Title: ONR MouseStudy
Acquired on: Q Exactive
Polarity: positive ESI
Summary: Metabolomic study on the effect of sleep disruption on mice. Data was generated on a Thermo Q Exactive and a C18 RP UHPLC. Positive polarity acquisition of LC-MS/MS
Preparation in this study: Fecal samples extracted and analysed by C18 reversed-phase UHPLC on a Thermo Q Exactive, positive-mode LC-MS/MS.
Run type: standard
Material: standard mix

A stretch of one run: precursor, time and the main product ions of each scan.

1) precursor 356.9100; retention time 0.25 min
mz | rel_int
--- | ---
90.977 | 100
220.935 | 59
288.922 | 22

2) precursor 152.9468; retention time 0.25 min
mz | rel_int
--- | ---
109.959 | 100
107.960 | 77
130.017 | 61
129.020 | 36
102.022 | 27
111.044 | 27
108.961 | 17
111.968 | 14
101.025 | 14
125.060 | 8
148.027 | 8
129.979 | 7
68.943 | 6
107.086 | 6
106.004 | 5
84.012 | 5
93.070 | 5
111.080 | 5
112.007 | 4
135.080 | 4
138.155 | 4
88.004 | 4

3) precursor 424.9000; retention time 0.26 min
mz | rel_int
--- | ---
90.977 | 100
220.935 | 78
288.921 | 38
158.964 | 3
221.939 | 2

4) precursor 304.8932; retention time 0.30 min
mz | rel_int
--- | ---
90.977 | 100
263.904 | 45
107.967 | 41
84.960 | 6
225.146 | 5
236.019 | 5
70.929 | 4

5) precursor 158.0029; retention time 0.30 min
mz | rel_int
--- | ---
125.002 | 100
106.992 | 45
97.008 | 33
79.021 | 12
128.951 | 9
78.997 | 8
84.960 | 8
90.977 | 7
55.935 | 7
146.961 | 6
111.968 | 5
135.945 | 5
140.107 | 3
153.956 | 3
130.982 | 3
115.964 | 2

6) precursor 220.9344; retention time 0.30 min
mz | rel_int
--- | ---
90.977 | 100
184.097 | 29
166.086 | 19
58.066 | 18
119.049 | 16
178.122 | 13
163.039 | 12
174.985 | 7
84.960 | 7
180.984 | 6
150.951 | 4
91.054 | 4
135.044 | 4
60.081 | 2
167.090 | 2
163.075 | 2

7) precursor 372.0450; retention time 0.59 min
mz | rel_int
--- | ---
260.068 | 100
232.073 | 39
261.071 | 17
233.076 | 5
304.057 | 3
140.068 | 2

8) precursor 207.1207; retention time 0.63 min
mz | rel_int
--- | ---
178.086 | 100
207.121 | 71
184.969 | 42
149.060 | 35
84.960 | 25
179.090 | 15
143.997 | 15
174.985 | 9
125.986 | 4
147.080 | 3
58.066 | 3
165.114 | 3
162.091 | 2

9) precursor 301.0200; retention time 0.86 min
mz | rel_int
--- | ---
221.059 | 100
186.090 | 28
222.062 | 15
185.082 | 12
204.032 | 5
301.018 | 3
91.108 | 2
122.918 | 2
120.938 | 2
53.082 | 2

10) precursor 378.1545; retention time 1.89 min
mz | rel_int
--- | ---
228.102 | 100
188.107 | 23
229.105 | 16
288.123 | 14
378.154 | 8
302.138 | 8
189.113 | 7
232.927 | 2
260.091 | 2

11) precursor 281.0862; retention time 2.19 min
mz | rel_int
--- | ---
124.087 | 100
205.047 | 100
204.044 | 97
206.039 | 87
281.087 | 75
108.044 | 50
156.011 | 50
125.091 | 47
157.015 | 43
158.007 | 39
92.049 | 33
109.048 | 24
93.053 | 16
214.117 | 15
122.071 | 7
213.114 | 7
207.043 | 6
186.033 | 5
187.036 | 5
188.028 | 5
95.060 | 4
68.050 | 3

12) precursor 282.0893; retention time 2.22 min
mz | rel_int
--- | ---
206.039 | 100
124.087 | 62
158.007 | 45
108.044 | 29
282.089 | 17
92.049 | 15
205.047 | 10
125.091 | 10
207.043 | 9
213.113 | 7
204.044 | 6
122.071 | 5
109.048 | 5
157.015 | 4
159.010 | 4
188.028 | 3
68.050 | 3
93.053 | 3
156.011 | 3
176.018 | 2

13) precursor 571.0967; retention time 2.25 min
mz | rel_int
--- | ---
301.072 | 100
293.013 | 17
302.075 | 15
146.069 | 3
226.026 | 2

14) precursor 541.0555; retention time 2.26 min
mz | rel_int
--- | ---
156.011 | 100
271.031 | 60
108.044 | 17
92.049 | 9
272.034 | 7
157.015 | 6
116.028 | 4

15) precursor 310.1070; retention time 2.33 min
mz | rel_int
--- | ---
310.107 | 100
282.076 | 45
238.086 | 34
283.081 | 4
239.089 | 4
121.028 | 4
286.925 | 4
274.092 | 3
197.044 | 3
143.172 | 2
153.998 | 2
119.130 | 2
109.866 | 2

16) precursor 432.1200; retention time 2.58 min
mz | rel_int
--- | ---
432.115 | 100
254.141 | 20
286.131 | 17
89.060 | 13
133.086 | 4
152.107 | 4
76.035 | 3
215.907 | 3
75.928 | 3
58.036 | 2
50.025 | 2

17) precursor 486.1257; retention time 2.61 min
mz | rel_int
--- | ---
486.126 | 100
90.977 | 23
350.891 | 12
280.114 | 8
220.935 | 7
74.879 | 6

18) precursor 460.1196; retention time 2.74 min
mz | rel_int
--- | ---
460.120 | 100
429.103 | 72
430.106 | 20
90.977 | 9
324.893 | 8
414.919 | 6
367.164 | 6
64.978 | 6
102.853 | 6
392.309 | 5
239.208 | 5
58.022 | 5

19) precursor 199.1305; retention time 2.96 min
mz | rel_int
--- | ---
128.951 | 100
74.097 | 64
125.003 | 56
146.961 | 54
199.131 | 54
135.945 | 35
158.962 | 35
158.003 | 33
106.992 | 28
88.968 | 22
100.076 | 20
153.956 | 20
176.013 | 17
125.961 | 15
55.935 | 15
176.972 | 11
107.950 | 9
97.008 | 7
114.971 | 7
174.985 | 4
176.983 | 3
70.958 | 3

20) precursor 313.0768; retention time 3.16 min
mz | rel_int
--- | ---
156.077 | 100
313.077 | 72
157.081 | 48
108.044 | 45
156.011 | 44
157.015 | 40
158.007 | 35
92.049 | 28
109.048 | 22
246.106 | 22
93.053 | 12
245.103 | 11
218.023 | 7
219.026 | 7
220.018 | 6
155.069 | 6
158.082 | 5
154.061 | 4
173.058 | 3
231.083 | 3
127.050 | 3
68.050 | 3

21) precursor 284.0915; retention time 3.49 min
mz | rel_int
--- | ---
284.091 | 100
156.012 | 10
80.948 | 7
197.012 | 6
228.101 | 6
232.928 | 6
108.045 | 6
89.060 | 6
95.086 | 4
95.928 | 4
72.022 | 4
83.086 | 4
159.955 | 4
52.059 | 4
83.070 | 3

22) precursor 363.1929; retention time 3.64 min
mz | rel_int
--- | ---
290.102 | 100
272.091 | 55
291.105 | 17
273.095 | 11
90.977 | 10
149.023 | 8
57.070 | 7
228.103 | 6
158.964 | 5
200.107 | 2

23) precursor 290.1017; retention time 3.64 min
mz | rel_int
--- | ---
290.102 | 100
90.977 | 85
272.091 | 58
220.935 | 21
273.095 | 10
228.102 | 7
200.107 | 7
244.096 | 2
248.899 | 2
188.083 | 2

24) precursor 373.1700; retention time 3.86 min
mz | rel_int
--- | ---
300.086 | 100
282.075 | 23
301.089 | 17
328.118 | 16
283.079 | 6
90.977 | 4

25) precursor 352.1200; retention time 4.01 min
mz | rel_int
--- | ---
352.116 | 100
90.977 | 54
80.948 | 8
334.104 | 8
282.904 | 7

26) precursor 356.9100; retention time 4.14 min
mz | rel_int
--- | ---
90.977 | 100
220.934 | 63
288.923 | 27
330.097 | 21
266.080 | 16
312.086 | 13
284.092 | 5
137.951 | 3
202.184 | 3
79.043 | 3

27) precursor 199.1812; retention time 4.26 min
mz | rel_int
--- | ---
128.951 | 100
74.097 | 89
146.961 | 54
199.180 | 33
158.961 | 30
135.945 | 28
100.076 | 27
125.003 | 27
106.992 | 18
88.968 | 17
153.956 | 17
158.003 | 16
55.935 | 15
176.972 | 13
176.013 | 10
170.178 | 10
62.982 | 9
107.950 | 5
125.961 | 5
114.971 | 5
81.070 | 5
83.086 | 4

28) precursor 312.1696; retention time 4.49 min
mz | rel_int
--- | ---
266.081 | 100
267.112 | 80
284.091 | 56
285.095 | 17
267.084 | 16
268.115 | 12
248.900 | 11
210.092 | 7
156.077 | 7
80.948 | 3
284.122 | 3
192.911 | 3

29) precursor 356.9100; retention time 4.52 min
mz | rel_int
--- | ---
90.977 | 100
220.934 | 66
288.921 | 19
266.081 | 17
328.117 | 15
312.086 | 11
284.090 | 6
330.097 | 5
80.948 | 5
329.122 | 4
310.104 | 4
245.964 | 4
104.903 | 3
70.074 | 2
53.985 | 2

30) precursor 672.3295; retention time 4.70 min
mz | rel_int
--- | ---
268.096 | 100
314.138 | 37
286.107 | 21
269.100 | 15
315.141 | 7
287.110 | 3

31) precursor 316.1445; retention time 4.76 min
mz | rel_int
--- | ---
269.100 | 100
287.110 | 21
270.102 | 16
268.096 | 15
288.113 | 4
286.107 | 3

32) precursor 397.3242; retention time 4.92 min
mz | rel_int
--- | ---
379.314 | 100
380.316 | 35
397.325 | 33
80.948 | 13
90.976 | 5
64.978 | 4
192.938 | 4
250.891 | 4
267.786 | 3
387.983 | 3
140.127 | 3

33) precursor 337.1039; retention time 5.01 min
mz | rel_int
--- | ---
337.104 | 100
80.948 | 1

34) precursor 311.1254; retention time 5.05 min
mz | rel_int
--- | ---
142.938 | 100
311.125 | 96
266.080 | 7
156.077 | 3
284.091 | 3
293.210 | 2
57.070 | 2
156.011 | 2
121.028 | 2
71.086 | 2

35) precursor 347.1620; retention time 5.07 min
mz | rel_int
--- | ---
347.161 | 100
80.948 | 12
90.977 | 5
180.918 | 2
175.963 | 2
110.920 | 2

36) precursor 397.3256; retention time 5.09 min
mz | rel_int
--- | ---
379.314 | 100
380.316 | 33
397.324 | 31
357.148 | 9
321.328 | 2
71.086 | 2
85.101 | 2

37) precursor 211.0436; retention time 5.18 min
mz | rel_int
--- | ---
168.077 | 100
150.066 | 30
152.006 | 20
98.984 | 13
151.070 | 13
169.080 | 8
167.154 | 7
105.033 | 6
80.948 | 5
139.124 | 4
81.070 | 3
95.086 | 3
151.011 | 3
119.957 | 2
111.056 | 2

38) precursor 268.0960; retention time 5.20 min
mz | rel_int
--- | ---
98.984 | 100
268.096 | 58
155.047 | 6
90.977 | 5
212.106 | 3
57.070 | 3
80.948 | 3
59.061 | 3
81.070 | 2
69.070 | 2

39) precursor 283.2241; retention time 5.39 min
mz | rel_int
--- | ---
242.284 | 100
243.288 | 20
57.069 | 14
283.225 | 14
71.084 | 13
85.100 | 10
57.072 | 7
71.089 | 4
69.069 | 4
97.099 | 3
83.084 | 3
135.117 | 3
95.084 | 3
247.241 | 3
121.101 | 2
81.068 | 2

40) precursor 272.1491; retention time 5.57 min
mz | rel_int
--- | ---
272.150 | 100
232.069 | 57
230.141 | 52
231.124 | 27
124.087 | 11
148.086 | 10
149.072 | 4
231.143 | 4
217.159 | 4
184.889 | 4
213.114 | 3
232.105 | 3
190.097 | 3
128.144 | 3
199.218 | 3
214.096 | 2
108.044 | 2
75.044 | 2
57.070 | 2

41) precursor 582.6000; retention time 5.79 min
mz | rel_int
--- | ---
282.278 | 100
281.294 | 37
299.305 | 33
537.535 | 22
283.281 | 20
538.533 | 6
282.305 | 6
73.029 | 5
451.913 | 5
300.308 | 5
444.111 | 5
134.990 | 4
464.202 | 4
57.070 | 3

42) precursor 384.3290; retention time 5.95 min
mz | rel_int
--- | ---
384.329 | 100
92.053 | 11
161.969 | 2
115.964 | 1
91.926 | 1
184.182 | 1
124.097 | 1

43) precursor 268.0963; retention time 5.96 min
mz | rel_int
--- | ---
268.096 | 100
98.984 | 10
202.012 | 8
212.106 | 6
126.066 | 5
65.901 | 5
58.982 | 4

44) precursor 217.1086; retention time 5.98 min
mz | rel_int
--- | ---
153.937 | 100
151.941 | 86
217.108 | 56
135.926 | 48
133.930 | 45
176.081 | 30
134.071 | 23
175.098 | 21
136.050 | 19
177.077 | 14
176.093 | 9
176.118 | 9
175.085 | 8
171.948 | 8
176.953 | 7
162.091 | 7
104.046 | 6
174.957 | 5
148.087 | 5
83.061 | 5
200.083 | 5
133.077 | 5

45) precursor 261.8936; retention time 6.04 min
mz | rel_int
--- | ---
194.011 | 100
196.006 | 55
176.000 | 37
238.001 | 25
177.996 | 23
170.995 | 23
152.985 | 20
244.119 | 11
107.060 | 10
239.997 | 8
201.076 | 8
114.130 | 5
53.942 | 4

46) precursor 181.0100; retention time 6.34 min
mz | rel_int
--- | ---
116.972 | 100
139.988 | 86
140.996 | 17
98.961 | 9
164.082 | 8
125.972 | 5
57.935 | 4
117.981 | 4
139.098 | 3
148.962 | 3
114.956 | 3
140.082 | 2
171.978 | 2

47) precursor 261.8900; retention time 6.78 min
mz | rel_int
--- | ---
194.011 | 100
196.006 | 75
176.000 | 46
177.996 | 27
238.001 | 23
170.994 | 22
239.996 | 18
195.014 | 14
152.984 | 13
154.979 | 12
172.990 | 6
107.060 | 5
201.077 | 5
214.986 | 4
239.004 | 4
128.984 | 4
217.027 | 3
156.979 | 3
219.124 | 3
59.006 | 2
51.943 | 2

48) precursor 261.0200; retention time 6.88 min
mz | rel_int
--- | ---
194.011 | 100
176.000 | 39
238.000 | 31
170.995 | 18
152.985 | 17
195.014 | 9
201.076 | 7
219.991 | 4
107.061 | 3
217.026 | 3

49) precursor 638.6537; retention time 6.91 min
mz | rel_int
--- | ---
310.309 | 100
309.326 | 30
327.336 | 22
311.315 | 15
593.596 | 13
594.600 | 4
239.295 | 4
328.338 | 4
119.156 | 3
75.906 | 3
67.948 | 3

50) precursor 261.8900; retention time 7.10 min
mz | rel_int
--- | ---
194.011 | 100
196.006 | 56
176.000 | 51
170.995 | 29
177.996 | 24
238.001 | 24
152.985 | 15
172.990 | 15
239.996 | 15
154.980 | 12
195.015 | 11
221.986 | 5
201.077 | 4
219.089 | 4
203.094 | 4
107.060 | 3
239.001 | 3
177.002 | 3
217.028 | 3
89.906 | 3
244.119 | 3
162.103 | 3

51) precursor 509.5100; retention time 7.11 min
mz | rel_int
--- | ---
254.248 | 100
282.278 | 84
253.263 | 25
281.295 | 23
299.306 | 21
271.274 | 19
283.282 | 18
255.250 | 15
73.029 | 5
282.305 | 5
509.507 | 4
226.216 | 3
191.097 | 3
69.070 | 2
60.972 | 2
53.069 | 2

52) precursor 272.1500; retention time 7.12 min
mz | rel_int
--- | ---
272.150 | 100
231.123 | 58
230.140 | 46
232.069 | 26
190.097 | 8
149.071 | 7
249.870 | 6
148.088 | 6
156.011 | 6
57.935 | 4
141.081 | 4
54.072 | 3

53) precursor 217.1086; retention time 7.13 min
mz | rel_int
--- | ---
153.937 | 100
217.107 | 92
151.941 | 90
133.930 | 51
135.926 | 48
175.098 | 35
176.080 | 27
134.072 | 17
136.051 | 15
176.953 | 15
169.952 | 9
176.118 | 8
176.094 | 7
174.103 | 7
174.957 | 6
177.077 | 6
135.056 | 5
201.076 | 5
149.082 | 5
175.086 | 5
92.904 | 5
133.076 | 5

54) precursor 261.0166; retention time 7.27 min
mz | rel_int
--- | ---
194.011 | 100
176.000 | 49
238.001 | 33
170.995 | 26
152.985 | 19
58.066 | 7
203.093 | 6
195.013 | 6
150.065 | 5
202.096 | 5
103.963 | 4
72.967 | 4
67.932 | 4
75.949 | 4

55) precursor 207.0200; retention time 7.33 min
mz | rel_int
--- | ---
165.114 | 100
115.964 | 34
166.097 | 26
124.087 | 24
148.087 | 16
83.060 | 15
149.071 | 12
133.975 | 11
166.117 | 7
150.066 | 5
184.001 | 5
190.097 | 5
167.081 | 3
125.071 | 3
165.991 | 3
164.118 | 3
84.045 | 2
156.991 | 2

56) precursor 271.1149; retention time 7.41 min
mz | rel_int
--- | ---
271.115 | 100
230.140 | 95
231.124 | 41
149.071 | 9
135.003 | 6
162.998 | 5
148.086 | 5
124.087 | 5
184.889 | 3
231.086 | 3
90.976 | 3
64.978 | 3
54.998 | 2
54.995 | 2

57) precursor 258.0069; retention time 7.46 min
mz | rel_int
--- | ---
87.977 | 100
104.008 | 78
190.020 | 20
147.014 | 14
105.004 | 8
90.977 | 7
155.964 | 4
80.948 | 3

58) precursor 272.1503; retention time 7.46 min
mz | rel_int
--- | ---
272.150 | 100
230.140 | 53
232.069 | 28
231.124 | 26
149.071 | 8
231.143 | 6
162.998 | 5
148.087 | 5
124.087 | 3
64.978 | 3
214.097 | 2
135.003 | 2
190.096 | 2
232.127 | 2
90.977 | 2
255.127 | 1
213.113 | 1
147.052 | 1
220.959 | 1
98.888 | 1
80.074 | 1
166.883 | 1

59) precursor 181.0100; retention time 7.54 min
mz | rel_int
--- | ---
116.972 | 100
139.988 | 82
140.996 | 16
138.102 | 10
98.961 | 9
140.082 | 8
125.972 | 6
139.098 | 6
164.082 | 6
141.066 | 5
117.981 | 5
57.935 | 4
139.086 | 3
121.076 | 3
114.956 | 3
148.962 | 3
122.071 | 3
97.076 | 3
59.061 | 3
123.056 | 2
163.086 | 2
121.065 | 2

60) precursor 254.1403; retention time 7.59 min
mz | rel_int
--- | ---
254.140 | 100
184.889 | 10
172.087 | 9
195.012 | 9
64.978 | 2
194.054 | 2
213.114 | 2
212.042 | 2
214.096 | 2
185.889 | 2
118.972 | 1

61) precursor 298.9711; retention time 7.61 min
mz | rel_int
--- | ---
162.998 | 100
90.977 | 45
87.977 | 17
184.889 | 12
104.008 | 9
89.060 | 9
190.020 | 4
230.984 | 3
283.174 | 3
164.001 | 3
135.003 | 3
133.086 | 3
255.132 | 2
64.978 | 2
80.948 | 2

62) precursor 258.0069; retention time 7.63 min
mz | rel_int
--- | ---
87.977 | 100
104.008 | 78
147.014 | 20
190.020 | 19
105.003 | 10
90.977 | 7
80.948 | 7
148.009 | 5
155.964 | 4

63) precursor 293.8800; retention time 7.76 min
mz | rel_int
--- | ---
84.960 | 100
248.852 | 28
246.853 | 27
213.114 | 22
253.881 | 18
271.846 | 17
102.970 | 16
230.874 | 14
266.862 | 11
288.878 | 6
264.864 | 5
270.868 | 5
228.922 | 4
243.852 | 4
254.139 | 3
143.996 | 3
154.950 | 3
248.932 | 3
230.920 | 3
193.079 | 3
245.048 | 2
64.910 | 2
